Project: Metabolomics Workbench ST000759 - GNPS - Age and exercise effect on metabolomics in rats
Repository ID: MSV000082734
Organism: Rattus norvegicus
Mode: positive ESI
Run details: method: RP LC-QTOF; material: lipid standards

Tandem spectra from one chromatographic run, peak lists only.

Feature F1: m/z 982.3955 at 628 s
Mass  rel. int.
88.115  18
221.088  9
281.054  16
429.075  20
922.287  40
924.282  63
924.314  69
924.348  14
965.712  11
982.387  100

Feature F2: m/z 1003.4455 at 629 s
Mass  rel. int.
102.131  8
358.073  8
918.232  13
918.287  56
921.283  100
921.334  22
1003.460  49

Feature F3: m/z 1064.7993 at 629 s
Mass  rel. int.
266.995  5
281.053  24
355.062  27
371.106  22
372.107  63
429.083  79
503.113  25
505.083  19
1064.801  100

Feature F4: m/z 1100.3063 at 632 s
Mass  rel. int.
266.999  3
281.051  8
341.017  9
355.069  29
371.101  29
429.088  17
445.119  17
503.105  5
519.138  3
1100.308  100

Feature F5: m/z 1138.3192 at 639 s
Mass  rel. int.
221.085  3
281.053  5
341.016  5
355.070  18
356.069  7
371.101  19
372.101  7
429.089  9
445.118  6
1138.321  100

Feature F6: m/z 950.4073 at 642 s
Mass  rel. int.
612.886  2
613.892  21
614.895  2
644.936  4
645.947  45
646.953  4
950.408  100

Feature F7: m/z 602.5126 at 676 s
Mass  rel. int.
88.113  67
212.116  6
415.250  4
416.259  9
417.259  13
537.257  3
585.435  6
602.514  100

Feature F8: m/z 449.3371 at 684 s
Mass  rel. int.
59.063  46
88.113  2
102.128  2
449.342  100

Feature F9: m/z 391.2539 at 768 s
Mass  rel. int.
149.024  100
167.034  12
279.159  7

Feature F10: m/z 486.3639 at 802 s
Mass  rel. int.
59.063  3
88.113  45
102.128  2
399.228  2
399.255  5
413.262  5
486.357  100

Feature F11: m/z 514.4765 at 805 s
Mass  rel. int.
88.113  74
102.127  4
116.142  4
328.201  6
329.209  13
413.267  100
429.240  4
497.374  8
514.483  57

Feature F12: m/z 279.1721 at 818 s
Mass  rel. int.
88.113  5
98.976  100
149.023  34
158.995  28
159.032  83
201.046  16
219.054  17
219.090  22
